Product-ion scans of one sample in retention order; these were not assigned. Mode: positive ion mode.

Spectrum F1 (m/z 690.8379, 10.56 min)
* 389.252=368
* 447.294=549
* 505.333=498
* 563.378=383
* 621.419=416
* 679.457=520
* 687.127=545
* 687.459=1000
* 687.797=790
* 688.128=567

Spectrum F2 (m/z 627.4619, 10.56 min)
* 117.094=530
* 313.200=469
* 389.250=894
* 409.269=689
* 438.289=833
* 447.293=1000
* 467.310=602
* 505.335=938
* 563.375=693
* 621.416=858

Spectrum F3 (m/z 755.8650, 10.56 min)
* 99.084=737
* 115.081=622
* 117.096=643
* 505.337=630
* 677.462=802
* 677.792=669
* 692.144=612
* 707.149=609
* 741.169=839
* 753.510=1000

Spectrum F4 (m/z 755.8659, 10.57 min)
* 87.049=719
* 89.064=781
* 117.094=620
* 133.089=799
* 490.314=603
* 497.317=610
* 677.451=1000
* 677.791=590
* 706.809=603
* 740.825=730

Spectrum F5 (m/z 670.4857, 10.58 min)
* 117.095=811
* 389.253=779
* 395.254=820
* 419.261=765
* 424.275=1000
* 438.289=939
* 447.295=711
* 453.296=918
* 467.312=873
* 482.316=938

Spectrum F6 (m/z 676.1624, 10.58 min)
* 117.095=756
* 157.126=680
* 389.252=800
* 409.272=761
* 419.264=848
* 424.275=690
* 447.295=992
* 505.339=948
* 511.338=683
* 673.125=1000

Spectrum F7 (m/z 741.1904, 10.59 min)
* 99.085=751
* 117.095=854
* 424.273=736
* 446.287=726
* 453.294=795
* 504.329=696
* 677.794=757
* 692.469=956
* 737.501=1000
* 738.506=831

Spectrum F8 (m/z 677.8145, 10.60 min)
* 389.253=720
* 424.275=744
* 447.295=888
* 482.313=630
* 505.335=741
* 563.375=756
* 621.416=718
* 675.195=1000

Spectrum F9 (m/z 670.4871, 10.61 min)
* 117.095=682
* 389.254=655
* 395.254=892
* 409.270=621
* 424.274=914
* 438.289=686
* 447.293=692
* 453.294=1000
* 467.308=682
* 482.316=625

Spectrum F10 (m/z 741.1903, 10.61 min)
* 117.095=995
* 175.139=940
* 395.253=855
* 447.291=801
* 461.289=870
* 475.310=898
* 692.134=823
* 692.474=808
* 737.502=1000
* 738.499=997

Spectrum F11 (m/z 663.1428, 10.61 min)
* 108.090=645
* 117.095=1000
* 157.127=723
* 175.136=976
* 389.251=693
* 447.292=882
* 460.306=574
* 505.334=985
* 621.417=630
* 661.467=967

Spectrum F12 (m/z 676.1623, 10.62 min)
* 389.253=621
* 395.253=539
* 424.272=682
* 438.286=542
* 447.293=1000
* 453.296=747
* 505.335=696
* 563.375=595
* 621.415=605
* 673.122=731

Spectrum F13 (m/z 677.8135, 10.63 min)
* 419.263=725
* 424.276=739
* 447.294=1000
* 453.296=879
* 505.336=768
* 675.449=757

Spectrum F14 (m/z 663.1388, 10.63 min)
* 117.096=1000
* 157.126=702
* 175.137=634
* 389.251=629
* 433.281=546
* 447.294=884
* 505.337=914
* 563.382=529
* 621.415=825
* 661.457=544

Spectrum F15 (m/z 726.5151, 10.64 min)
* 117.095=609
* 409.267=381
* 511.334=398
* 677.460=810
* 677.798=1000
* 678.126=502
* 706.808=439
* 722.984=408
* 723.491=489
* 724.505=536

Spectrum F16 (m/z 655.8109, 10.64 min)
* 402.261=401
* 431.282=444
* 433.280=457
* 438.291=472
* 447.293=399
* 460.303=449
* 652.932=559
* 653.184=1000
* 653.434=981
* 653.684=490

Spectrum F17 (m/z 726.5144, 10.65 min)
* 87.049=692
* 99.085=843
* 117.096=753
* 157.124=741
* 175.136=850
* 439.280=896
* 447.292=1000
* 505.335=758
* 679.458=673
* 724.496=675

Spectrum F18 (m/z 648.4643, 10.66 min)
* 117.095=886
* 175.138=640
* 389.252=999
* 409.269=760
* 447.292=1000
* 505.335=852
* 563.382=556
* 621.419=947
* 628.761=778
* 629.092=844

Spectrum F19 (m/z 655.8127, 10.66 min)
* 402.262=505
* 409.268=489
* 431.282=617
* 438.290=688
* 447.295=448
* 460.302=672
* 489.324=526
* 652.936=695
* 653.184=1000
* 653.433=832

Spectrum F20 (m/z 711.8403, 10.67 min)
* 117.095=413
* 137.110=398
* 175.136=445
* 447.292=394
* 663.121=677
* 663.452=400
* 692.136=754
* 692.476=1000
* 692.803=599
* 708.147=437

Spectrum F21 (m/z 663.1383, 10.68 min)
* 389.252=881
* 409.269=804
* 431.280=780
* 433.278=1000
* 447.292=924
* 489.323=748
* 505.339=808

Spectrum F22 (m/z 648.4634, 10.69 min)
* 117.095=823
* 175.137=551
* 389.253=621
* 409.267=601
* 438.289=760
* 447.295=1000
* 496.331=623
* 505.336=984
* 563.374=698
* 621.418=783

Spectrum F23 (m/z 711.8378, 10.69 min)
* 117.096=717
* 446.290=649
* 447.293=801
* 505.339=681
* 621.420=667
* 663.454=599
* 679.463=602
* 692.140=1000
* 692.467=629
* 709.474=661

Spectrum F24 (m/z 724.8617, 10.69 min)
* 439.285=199
* 468.301=203
* 497.325=229
* 505.336=201
* 679.458=185
* 721.152=734
* 721.487=1000
* 721.820=688
* 722.156=405
* 722.490=304

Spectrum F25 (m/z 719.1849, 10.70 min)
* 409.270=366
* 410.262=412
* 439.281=466
* 468.301=436
* 505.335=315
* 526.345=332
* 662.785=1000
* 663.121=989
* 663.458=425
* 663.787=314

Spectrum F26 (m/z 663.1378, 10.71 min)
* 389.253=684
* 402.262=658
* 431.281=754
* 433.281=713
* 438.289=693
* 447.294=1000
* 505.335=750
* 607.407=688
* 621.417=690

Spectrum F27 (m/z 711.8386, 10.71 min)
* 117.096=940
* 157.126=987
* 389.255=924
* 438.293=780
* 447.298=1000
* 467.312=806
* 533.352=790
* 563.381=917
* 621.423=733
* 679.463=927

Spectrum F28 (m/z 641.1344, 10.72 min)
* 117.096=580
* 380.249=857
* 389.254=756
* 409.270=1000
* 409.773=507
* 438.293=939
* 447.296=778
* 467.314=910
* 496.333=682
* 505.338=501

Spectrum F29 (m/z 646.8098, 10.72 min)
* 117.095=647
* 389.253=848
* 409.272=813
* 438.291=969
* 447.296=930
* 505.337=915
* 563.377=1000
* 621.416=878
* 643.440=655
* 643.774=849

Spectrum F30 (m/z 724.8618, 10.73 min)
* 409.267=233
* 410.262=234
* 439.281=186
* 447.296=277
* 505.337=213
* 721.151=834
* 721.487=1000
* 721.821=622
* 722.157=378
* 722.485=203

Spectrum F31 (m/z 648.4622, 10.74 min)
* 389.253=760
* 409.269=637
* 438.290=759
* 447.295=1000
* 467.313=652
* 505.336=840
* 563.377=696
* 621.418=705
* 645.430=506
* 645.680=657

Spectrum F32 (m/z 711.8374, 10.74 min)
* 117.095=888
* 438.289=675
* 446.288=750
* 447.294=917
* 505.335=771
* 563.379=825
* 679.459=1000
* 695.457=741

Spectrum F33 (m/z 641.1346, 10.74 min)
* 117.095=412
* 313.203=419
* 380.249=630
* 389.253=728
* 409.269=1000
* 438.289=875
* 447.294=796
* 467.310=878
* 496.332=655
* 505.333=482

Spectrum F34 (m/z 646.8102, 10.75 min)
* 117.095=470
* 380.247=469
* 389.253=1000
* 409.267=534
* 438.290=967
* 447.293=940
* 467.311=789
* 505.336=814
* 563.375=737
* 621.420=752

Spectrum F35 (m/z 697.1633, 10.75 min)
* 117.096=883
* 175.136=991
* 447.292=956
* 453.296=930
* 505.337=1000
* 621.423=878
* 648.447=921
* 648.779=854
* 677.458=911
* 679.464=887

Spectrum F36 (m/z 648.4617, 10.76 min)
* 389.252=503
* 438.291=445
* 447.295=688
* 467.311=455
* 505.336=536
* 563.377=419
* 621.421=496
* 645.429=623
* 645.680=1000
* 645.931=702

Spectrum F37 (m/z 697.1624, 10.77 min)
* 117.095=1000
* 157.126=767
* 409.268=997
* 424.271=880
* 447.290=876
* 453.294=933
* 467.310=958
* 496.332=751
* 505.334=728
* 648.445=788

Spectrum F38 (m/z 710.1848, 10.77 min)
* 117.096=353
* 389.253=421
* 417.266=367
* 447.294=430
* 504.328=458
* 679.467=357
* 706.469=432
* 706.807=948
* 707.141=1000
* 707.469=527

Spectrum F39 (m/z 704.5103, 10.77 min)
* 380.246=525
* 388.249=588
* 409.270=532
* 417.269=670
* 438.290=495
* 446.288=616
* 447.296=602
* 648.113=1000
* 648.441=902
* 648.775=785

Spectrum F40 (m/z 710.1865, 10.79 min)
* 117.095=441
* 409.271=382
* 417.269=328
* 447.296=370
* 475.308=344
* 679.466=373
* 706.477=528
* 706.812=1000
* 707.145=689
* 707.476=568

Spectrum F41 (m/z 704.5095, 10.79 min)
* 117.096=548
* 409.269=532
* 417.271=1000
* 446.291=807
* 447.292=696
* 467.312=637
* 475.310=784
* 505.336=597
* 648.113=894
* 648.445=884

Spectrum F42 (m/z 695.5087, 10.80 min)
* 389.251=696
* 424.278=692
* 438.293=575
* 447.295=562
* 453.296=650
* 482.315=566
* 563.381=590
* 692.140=858
* 692.472=1000
* 692.806=699

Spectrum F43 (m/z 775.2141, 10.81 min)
* 117.095=520
* 175.139=449
* 432.272=619
* 648.111=496
* 696.818=718
* 697.147=1000
* 697.481=599
* 737.507=588
* 760.183=456
* 760.514=480

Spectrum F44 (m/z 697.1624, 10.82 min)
* 117.096=770
* 395.255=779
* 409.272=693
* 424.275=715
* 447.292=945
* 453.297=1000
* 505.333=936
* 511.336=734
* 651.432=772
* 679.460=916

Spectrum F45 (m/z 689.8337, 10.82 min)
* 389.254=717
* 395.256=767
* 409.270=792
* 419.262=526
* 424.274=936
* 438.289=674
* 447.296=567
* 453.297=1000
* 482.316=973
* 511.338=798

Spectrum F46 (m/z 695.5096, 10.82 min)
* 424.275=746
* 447.295=795
* 453.296=810
* 511.336=724
* 563.378=676
* 679.459=885
* 692.470=1000
* 692.956=693
* 693.208=835
* 693.460=799

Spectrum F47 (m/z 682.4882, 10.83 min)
* 117.094=512
* 389.252=492
* 447.297=591
* 662.786=628
* 663.124=582
* 678.947=1000
* 679.460=908
* 680.468=601
* 680.720=693
* 680.972=542

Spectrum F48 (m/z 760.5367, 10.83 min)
* 424.278=787
* 438.291=701
* 461.287=769
* 696.814=919
* 697.137=895
* 697.473=928
* 711.482=1000
* 711.826=800
* 745.839=976
* 758.509=925

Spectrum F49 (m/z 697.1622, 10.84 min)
* 389.255=818
* 409.271=824
* 438.287=876
* 447.293=1000
* 453.293=753
* 482.316=767
* 505.335=974
* 621.418=811

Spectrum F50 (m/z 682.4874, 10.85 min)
* 117.095=719
* 431.279=639
* 563.378=695
* 621.424=640
* 678.950=1000
* 679.201=745
* 679.452=956
* 680.462=803
* 680.716=816
* 680.966=661

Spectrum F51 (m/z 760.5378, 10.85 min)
* 409.265=665
* 431.280=567
* 438.289=775
* 447.295=630
* 475.303=616
* 490.313=583
* 519.337=770
* 696.804=1000
* 697.142=726
* 745.505=674

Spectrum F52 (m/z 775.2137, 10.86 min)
* 99.086=571
* 175.134=505
* 438.283=567
* 447.294=567
* 696.809=776
* 697.143=943
* 697.474=655
* 745.505=495
* 760.182=941
* 760.517=1000

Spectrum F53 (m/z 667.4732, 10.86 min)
* 117.095=138
* 389.254=103
* 447.293=165
* 648.109=1000
* 648.440=881
* 648.776=470
* 649.113=200
* 663.785=242
* 664.125=178
* 664.445=116

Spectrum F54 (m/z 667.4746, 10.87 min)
* 117.095=219
* 175.136=235
* 438.293=222
* 447.290=296
* 563.378=225
* 648.110=996
* 648.446=1000
* 648.781=664
* 649.115=243
* 663.785=269

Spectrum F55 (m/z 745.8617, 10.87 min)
* 117.094=580
* 175.135=486
* 439.283=542
* 460.302=438
* 504.325=470
* 682.137=438
* 696.804=1000
* 697.137=755
* 726.159=480
* 726.493=571

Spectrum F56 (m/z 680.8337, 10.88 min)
* 117.095=471
* 433.278=450
* 447.293=517
* 505.332=459
* 677.460=681
* 677.794=802
* 678.447=1000
* 678.701=859
* 678.950=644
* 679.199=466

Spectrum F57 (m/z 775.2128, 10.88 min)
* 117.095=343
* 512.331=361
* 682.132=366
* 682.466=471
* 696.809=488
* 697.144=654
* 745.507=666
* 760.180=1000
* 760.520=975
* 760.854=391

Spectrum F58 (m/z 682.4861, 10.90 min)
* 117.096=510
* 389.256=526
* 431.284=607
* 447.296=664
* 489.329=570
* 505.338=607
* 665.448=574
* 679.459=1000
* 680.472=603
* 680.721=553

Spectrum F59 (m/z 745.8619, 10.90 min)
* 402.265=685
* 431.282=680
* 438.292=822
* 439.282=851
* 497.324=1000
* 679.467=714
* 682.144=915
* 697.145=808

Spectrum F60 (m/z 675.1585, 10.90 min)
* 402.262=634
* 409.268=822
* 431.283=838
* 433.278=648
* 438.291=827
* 447.296=640
* 460.303=1000
* 467.313=728
* 489.324=702
* 496.332=610

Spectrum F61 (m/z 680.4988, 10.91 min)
* 402.262=620
* 409.271=695
* 431.283=720
* 447.294=743
* 460.306=640
* 518.343=639
* 677.461=1000
* 678.454=655
* 678.700=972
* 678.950=712

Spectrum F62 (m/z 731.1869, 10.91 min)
* 99.084=260
* 117.095=285
* 563.379=250
* 682.135=705
* 682.469=1000
* 682.804=567
* 683.140=291
* 711.484=435
* 711.813=453
* 728.500=341

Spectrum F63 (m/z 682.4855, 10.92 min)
* 409.270=656
* 431.282=655
* 447.295=921
* 460.305=843
* 621.419=748
* 665.449=682
* 679.460=1000
* 680.468=807

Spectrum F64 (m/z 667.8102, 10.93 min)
* 117.094=699
* 389.253=890
* 409.270=792
* 438.290=776
* 447.295=1000
* 467.312=878
* 496.334=614
* 505.336=886
* 563.377=874
* 621.420=873

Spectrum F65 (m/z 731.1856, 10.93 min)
* 117.096=597
* 446.287=496
* 447.295=575
* 505.338=578
* 563.372=495
* 682.136=675
* 682.467=1000
* 682.804=635
* 711.823=616
* 727.497=604

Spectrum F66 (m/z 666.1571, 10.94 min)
* 389.255=612
* 409.271=731
* 438.291=730
* 447.296=841
* 467.311=846
* 563.379=633
* 621.420=706
* 662.786=805
* 663.124=1000
* 663.453=785

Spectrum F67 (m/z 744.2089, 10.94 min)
* 389.252=309
* 410.261=272
* 447.292=267
* 497.319=307
* 682.465=294
* 737.511=282
* 740.500=1000
* 740.833=983
* 741.169=809
* 741.502=522

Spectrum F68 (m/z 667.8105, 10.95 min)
* 117.095=729
* 389.251=898
* 409.268=980
* 438.289=909
* 447.295=939
* 467.310=1000
* 496.330=799
* 505.334=927
* 563.378=803
* 621.419=867

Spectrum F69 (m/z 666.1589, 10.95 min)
* 380.247=577
* 389.253=756
* 409.268=919
* 438.289=731
* 447.295=1000
* 467.309=583
* 496.332=550
* 505.337=708
* 621.417=773
* 663.118=736

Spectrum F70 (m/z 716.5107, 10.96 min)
* 108.089=296
* 117.094=375
* 132.106=381
* 667.462=644
* 667.789=819
* 668.122=460
* 696.801=1000
* 697.142=958
* 697.470=499
* 714.969=450

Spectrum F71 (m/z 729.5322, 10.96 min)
* 438.290=340
* 447.295=396
* 505.334=420
* 682.131=408
* 682.465=555
* 725.814=429
* 726.156=875
* 726.489=1000
* 726.826=577
* 727.152=476

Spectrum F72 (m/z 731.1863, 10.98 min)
* 417.265=796
* 446.286=842
* 475.307=922
* 504.331=1000
* 505.337=709
* 533.350=763
* 621.419=716
* 667.454=887
* 679.460=812
* 682.468=723

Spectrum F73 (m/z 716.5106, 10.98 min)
* 117.096=471
* 447.294=411
* 453.293=426
* 667.458=644
* 667.792=1000
* 668.126=486
* 696.802=473
* 697.143=645
* 697.479=431
* 714.965=405

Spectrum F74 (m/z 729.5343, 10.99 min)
* 388.246=291
* 447.295=375
* 475.312=375
* 504.328=361
* 533.351=341
* 682.466=353
* 725.824=456
* 726.157=1000
* 726.492=736
* 726.827=532

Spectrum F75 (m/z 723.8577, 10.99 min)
* 417.269=244
* 446.291=306
* 467.315=185
* 475.308=213
* 667.456=996
* 667.792=1000
* 668.129=651
* 668.461=226
* 682.131=197
* 682.465=184

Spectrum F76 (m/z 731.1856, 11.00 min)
* 117.095=788
* 409.270=738
* 438.292=798
* 446.288=1000
* 447.293=703
* 475.311=799
* 504.327=695
* 667.791=750
* 679.459=693
* 716.491=823

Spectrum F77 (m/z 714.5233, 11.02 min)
* 438.290=405
* 540.358=434
* 667.454=858
* 667.795=991
* 668.123=510
* 709.470=376
* 711.487=1000
* 711.816=982
* 712.149=603
* 712.487=399

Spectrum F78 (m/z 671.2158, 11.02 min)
* 667.457=226
* 667.791=1000
* 668.126=903
* 668.460=388
* 668.795=160
* 669.129=52

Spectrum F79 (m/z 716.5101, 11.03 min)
* 395.256=726
* 409.270=698
* 424.275=700
* 447.294=693
* 453.296=788
* 511.337=701
* 667.457=891
* 667.790=1000
* 668.125=983
* 679.463=708

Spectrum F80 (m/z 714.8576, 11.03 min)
* 419.265=353
* 447.293=361
* 482.314=375
* 511.337=404
* 667.458=803
* 667.788=1000
* 668.126=491
* 711.485=424
* 711.817=550
* 712.151=371

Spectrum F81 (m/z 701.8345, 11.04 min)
* 117.094=140
* 132.107=256
* 175.135=154
* 351.229=140
* 681.952=148
* 682.132=1000
* 682.206=163
* 682.467=851
* 682.804=500
* 683.138=363

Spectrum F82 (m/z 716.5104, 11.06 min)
* 389.251=702
* 424.275=595
* 447.293=660
* 453.298=1000
* 482.318=861
* 540.359=693
* 621.421=634
* 667.791=755
* 668.129=658
* 679.462=594

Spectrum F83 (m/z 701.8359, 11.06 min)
* 132.104=307
* 175.135=288
* 431.283=300
* 433.282=287
* 447.292=365
* 505.338=473
* 563.382=359
* 682.132=1000
* 682.466=927
* 682.804=576

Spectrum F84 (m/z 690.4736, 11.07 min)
* 667.459=845
* 667.792=1000
* 668.127=695
* 668.460=355
* 668.795=140
* 686.806=309
* 687.140=517
* 687.474=536
* 687.811=222
* 688.144=75

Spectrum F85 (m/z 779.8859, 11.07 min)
* 667.461=588
* 667.790=728
* 668.129=592
* 716.154=1000
* 716.486=806
* 716.831=501
* 730.831=563
* 731.169=757
* 731.508=648
* 777.529=327

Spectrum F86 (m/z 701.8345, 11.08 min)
* 389.252=689
* 409.271=743
* 438.291=755
* 447.294=811
* 489.327=789
* 505.339=826
* 679.464=707
* 682.133=717
* 682.470=1000
* 682.804=767

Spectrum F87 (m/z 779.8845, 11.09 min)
* 519.333=479
* 667.467=563
* 667.806=635
* 668.127=569
* 716.155=575
* 716.496=1000
* 716.827=844
* 717.154=518
* 730.840=536
* 731.167=955

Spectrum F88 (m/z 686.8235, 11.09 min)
* 447.294=85
* 496.336=71
* 667.459=904
* 667.794=1000
* 668.126=584
* 668.466=172
* 671.443=65
* 683.137=323
* 683.470=216
* 683.804=112

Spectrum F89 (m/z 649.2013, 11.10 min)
* 117.095=835
* 175.137=586
* 233.177=643
* 371.243=514
* 475.313=494
* 621.416=663
* 634.682=486
* 645.931=550
* 646.973=1000
* 647.452=852

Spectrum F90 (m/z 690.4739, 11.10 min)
* 667.458=271
* 667.792=285
* 668.128=216
* 668.461=109
* 686.804=574
* 687.140=1000
* 687.476=883
* 687.810=370
* 688.145=173
* 688.474=49

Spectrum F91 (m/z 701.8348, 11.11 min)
* 117.096=834
* 175.138=929
* 433.279=890
* 438.291=898
* 447.293=1000
* 460.303=920
* 467.313=797
* 496.333=750
* 505.338=810
* 563.378=744

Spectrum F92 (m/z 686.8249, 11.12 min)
* 117.096=189
* 389.252=234
* 505.339=236
* 667.459=1000
* 667.794=826
* 668.122=261
* 679.465=200
* 683.137=226
* 683.473=231
* 683.804=206

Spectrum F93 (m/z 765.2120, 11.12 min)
* 117.098=619
* 438.295=480
* 482.318=755
* 525.344=477
* 701.474=762
* 701.818=587
* 716.154=1000
* 716.488=687
* 716.823=854
* 717.160=513

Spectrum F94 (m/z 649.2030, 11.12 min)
* 87.049=532
* 99.085=562
* 117.098=562
* 157.127=680
* 175.136=574
* 389.248=568
* 447.284=473
* 482.312=450
* 511.842=497
* 647.425=1000

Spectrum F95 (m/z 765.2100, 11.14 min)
* 87.048=583
* 175.138=893
* 447.291=580
* 468.305=583
* 505.334=641
* 701.818=1000
* 702.142=731
* 716.164=793
* 716.490=965
* 716.827=818

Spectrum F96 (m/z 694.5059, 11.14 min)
* 380.247=873
* 389.251=687
* 409.270=886
* 431.282=1000
* 438.288=966
* 460.302=787
* 489.324=927
* 496.331=782
* 518.341=721
* 692.958=854

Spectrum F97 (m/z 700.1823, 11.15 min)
* 402.261=275
* 431.283=324
* 433.279=295
* 438.288=276
* 696.462=310
* 696.712=895
* 696.965=1000
* 697.145=308
* 697.215=575
* 697.471=549

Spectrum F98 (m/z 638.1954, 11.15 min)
* 461.289=379
* 562.373=453
* 635.389=626
* 635.426=1000

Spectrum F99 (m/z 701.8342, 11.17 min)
* 117.095=728
* 389.256=688
* 431.284=745
* 438.287=832
* 447.294=1000
* 460.303=846
* 489.325=896
* 518.345=732
* 679.458=885

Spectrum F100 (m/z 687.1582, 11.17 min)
* 389.253=611
* 409.268=628
* 438.289=620
* 467.312=777
* 496.332=578
* 505.336=500
* 667.456=542
* 667.791=640
* 679.465=677
* 685.455=1000

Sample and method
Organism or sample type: Mus musculus
Mass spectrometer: impact
Preparation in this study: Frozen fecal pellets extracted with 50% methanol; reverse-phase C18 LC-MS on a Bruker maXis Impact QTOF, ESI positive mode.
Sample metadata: time: day 64 post-infection; extract: 50% methanol; treatment: uninfected control; health: healthy; method: LC-MS C18 positive ESI, maXis Impact; latitude and longitude as deposited: 32.84 N, 117.26 W; material: feces; infection phase: post
Repository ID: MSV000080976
